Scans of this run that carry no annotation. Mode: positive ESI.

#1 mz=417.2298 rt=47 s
```
84.0449;37
84.0809;38
91.0545;81
119.0492;115
129.0655;40
129.1021;270
136.0756;1000
137.0790;97
146.0922;38
147.0439;106
169.1337;173
181.0970;115
197.1290;83
239.1145;40
239.1504;95
240.0989;31
240.1342;124
286.1762;105
```

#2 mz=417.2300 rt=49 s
```
84.0812;37
91.0548;62
119.0490;115
128.0811;41
129.0661;46
129.1022;291
136.0754;1000
137.0788;97
146.0917;36
147.0440;100
169.1334;165
181.0969;95
197.1279;82
202.0865;38
239.1140;38
239.1503;100
240.1343;108
286.1766;99
```

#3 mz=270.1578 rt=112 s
```
84.0816;290
91.0527;47
103.0538;435
104.0571;45
112.0383;49
115.0497;57
120.0808;1000
121.0816;82
129.1023;753
130.0846;186
131.0004;54
147.1130;140
149.0147;44
152.1427;47
157.0580;49
209.0940;51
218.1497;68
226.1177;110
```

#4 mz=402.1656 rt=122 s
```
119.0504;72
120.0827;35
129.1037;40
130.0725;33
136.0757;1000
137.0792;93
147.0458;61
165.0546;151
182.0813;122
183.0845;42
193.0970;97
225.1697;34
239.1019;142
255.1324;32
305.1371;42
```

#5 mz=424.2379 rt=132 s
```
91.0549;55
101.0707;50
119.0489;75
129.1022;301
136.0750;1000
137.0785;90
147.0429;106
169.1323;194
181.0962;88
197.1276;105
203.1378;43
216.1221;87
239.1491;95
240.0979;44
240.1341;126
300.1922;93
343.1655;44
351.1661;45
```

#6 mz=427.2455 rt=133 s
```
84.0446;35
84.0818;40
91.0548;91
119.0490;130
129.0657;57
129.1018;287
136.0752;1000
137.0787;145
147.0437;86
169.1334;212
181.0971;119
197.1276;93
202.0863;39
203.1403;40
211.1181;39
239.1496;99
240.1340;107
300.1913;69
```

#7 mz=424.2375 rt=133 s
```
84.0815;41
91.0545;68
119.0484;97
128.0820;31
129.0663;41
129.1021;266
136.0753;1000
137.0781;94
146.0915;33
147.0435;91
169.1334;197
181.0964;103
197.1283;83
202.0859;37
203.1387;36
239.1499;77
240.1348;109
300.1920;64
```

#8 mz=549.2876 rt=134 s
```
105.0662;252
134.0812;295
173.1284;341
181.0617;149
188.1037;111
198.0863;90
199.0688;122
201.1226;136
216.0976;1000
217.0997;134
268.0929;215
285.1204;887
286.1184;175
303.1293;591
304.1302;144
316.1881;214
370.2101;77
398.2042;148
```

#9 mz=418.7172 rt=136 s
```
91.0533;66
116.0696;38
119.0488;32
129.1020;93
136.0757;1000
137.0781;141
147.0442;35
158.0948;30
159.1113;85
175.1194;101
178.0862;40
188.0692;39
207.1122;73
212.1022;31
223.1079;74
259.1408;65
356.1886;102
373.2159;82
```

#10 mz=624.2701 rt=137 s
```
70.0662;46
136.0755;618
137.0787;52
157.0972;130
159.0764;71
177.0872;161
185.0921;242
187.0712;74
256.1291;49
274.1398;1000
275.1428;137
350.1347;48
437.2037;87
540.0049;53
622.0289;514
```

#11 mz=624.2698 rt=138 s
```
70.0660;51
136.0754;660
137.0788;57
157.0971;133
159.0761;81
177.0869;176
185.0920;262
187.0713;81
256.1290;46
274.1397;1000
275.1429;134
350.1346;52
437.2031;78
622.0286;159
```

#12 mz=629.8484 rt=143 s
```
84.0808;85
129.1019;1000
130.1044;74
136.0750;248
141.1015;42
147.0767;58
169.0975;94
200.1383;247
207.1117;148
240.1341;85
315.1657;56
363.2006;51
448.7516;107
449.2520;53
495.3007;49
512.7993;160
513.3013;100
629.8481;410
```

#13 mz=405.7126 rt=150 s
```
84.0819;44
91.0547;74
110.0719;77
119.0496;133
120.0813;143
129.1023;279
130.0502;78
136.0759;1000
137.0795;116
147.0452;100
147.0766;181
181.0980;111
227.1066;96
239.1491;103
240.1350;98
244.1309;355
245.1318;63
369.1952;44
```

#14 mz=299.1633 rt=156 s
```
70.0666;44
84.0457;37
103.0552;161
112.0878;73
115.0876;30
120.0817;1000
121.0847;85
140.0829;39
157.1096;76
166.0874;47
185.1049;48
228.1035;47
245.1304;47
286.1537;35
287.1524;211
288.1553;32
```

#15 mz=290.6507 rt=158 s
```
70.0665;74
84.0446;55
103.0553;208
112.0886;110
120.0817;1000
121.0844;87
140.0826;59
157.1080;48
166.0869;37
286.1551;35
287.1527;37
```

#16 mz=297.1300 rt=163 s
```
70.0669;48
84.0453;43
103.0556;130
104.0543;118
112.0883;65
120.0820;1000
121.0858;60
157.1093;55
166.0872;88
185.1057;35
287.1535;104
```

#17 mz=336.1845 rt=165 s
```
70.0674;79
86.0976;80
110.0727;117
112.0884;169
119.0504;124
123.0462;169
136.0775;1000
137.0814;96
147.0459;80
157.1100;210
165.0568;281
182.0836;210
188.1098;99
231.1270;109
233.1317;181
275.1539;333
292.1810;443
320.1763;214
```

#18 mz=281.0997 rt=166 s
```
88.0240;140
103.0568;42
120.0823;1000
121.0862;82
129.1046;39
132.0825;89
166.0910;105
180.1030;32
```

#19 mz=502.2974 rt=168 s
```
84.0467;112
86.0986;217
101.0731;162
102.0572;127
129.0683;149
132.1043;228
147.0791;87
197.1324;357
215.1434;483
240.1026;237
242.1548;846
243.1391;1000
244.1420;148
258.1135;115
260.1656;277
354.1735;111
371.1999;153
372.1873;89
```

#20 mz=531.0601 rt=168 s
```
86.0987;406
110.0733;756
136.0416;390
148.0631;477
185.0590;498
203.0702;457
226.1227;783
228.0548;502
231.1282;1000
245.0816;462
251.1604;456
262.1082;479
355.1684;537
422.2722;475
431.9377;467
488.8111;507
491.3298;519
519.3253;1000
```

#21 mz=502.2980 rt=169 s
```
84.0466;149
86.0986;290
101.0731;187
102.0572;162
129.0683;174
132.1045;267
147.0791;100
197.1324;401
215.1433;493
240.1025;242
242.1548;871
243.1393;1000
244.1422;146
258.1134;111
260.1658;254
354.1734;110
371.2002;143
372.1868;85
```

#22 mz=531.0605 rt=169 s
```
86.0986;403
110.0736;715
115.0886;381
148.0632;498
185.0594;497
203.0699;388
226.1233;704
228.0544;468
231.1286;1000
245.0817;395
251.1609;424
262.1089;435
355.1688;477
422.2723;427
431.9381;408
488.8118;415
491.3306;457
519.3250;954
```

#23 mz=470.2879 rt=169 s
```
70.0674;191
84.0464;255
86.0988;197
102.0572;181
110.0737;745
115.0889;232
129.1046;429
132.1047;244
183.1533;195
226.1227;295
231.1288;1000
246.1692;216
251.1608;319
266.1304;202
365.2360;226
382.2643;182
422.2718;203
431.9386;192
```

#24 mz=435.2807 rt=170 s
```
84.0829;88
86.0988;191
110.0736;161
112.0886;102
120.0832;123
129.1050;271
136.0791;89
175.1227;219
185.1061;111
231.1284;94
253.1708;408
254.1729;88
271.1844;86
288.2094;1000
289.2119;168
305.1674;326
322.1946;114
435.2807;694
```

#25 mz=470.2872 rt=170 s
```
70.0674;199
84.0465;268
86.0981;249
110.0734;718
115.0885;252
129.1048;443
132.1039;226
155.0953;180
183.1526;208
226.1227;244
231.1282;1000
232.1307;180
246.1691;253
251.1604;352
254.1661;213
365.2357;203
382.2632;201
422.2702;213
```

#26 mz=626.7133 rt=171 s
```
110.0737;708
115.0878;443
129.1047;542
132.1044;453
226.1225;981
231.1278;634
231.1745;435
251.1571;387
355.1681;897
488.8098;479
519.3236;1000
549.6570;1000
549.9907;938
550.3240;527
583.0138;419
590.3569;438
623.0446;427
624.0452;490
```

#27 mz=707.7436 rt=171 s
```
129.1046;602
136.0778;582
226.1220;391
226.1593;317
228.0543;335
245.0812;548
262.1081;769
292.1337;416
355.1679;534
423.2315;303
519.3256;427
549.6549;495
549.9915;602
550.3231;385
582.6799;407
583.0136;335
646.9002;1000
647.4013;663
```

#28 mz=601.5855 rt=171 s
```
84.0828;88
110.0734;57
129.1044;1000
130.1073;78
136.0778;62
157.0997;85
216.1384;186
217.1382;68
226.1590;363
227.1619;48
231.1283;67
266.1660;71
297.1976;55
310.1820;100
315.2084;58
407.2365;151
471.3003;49
601.5856;52
```

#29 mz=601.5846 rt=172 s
```
84.0826;90
110.0730;57
129.1043;1000
130.1074;73
136.0779;66
157.0994;94
216.1380;194
217.1380;70
226.1589;371
227.1613;58
231.1279;71
266.1659;68
297.1968;50
310.1815;98
315.2080;56
407.2356;159
471.2992;49
601.5848;61
```

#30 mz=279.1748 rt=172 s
```
69.0721;62
70.0666;108
86.0985;1000
107.0509;72
110.0725;50
120.0826;617
121.0868;56
136.0794;67
166.0885;67
201.0508;45
```

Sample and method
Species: Mus musculus
Instrument: impact
Method: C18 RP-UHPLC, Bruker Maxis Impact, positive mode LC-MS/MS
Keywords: GNPS, Metabolomics, mus musculus
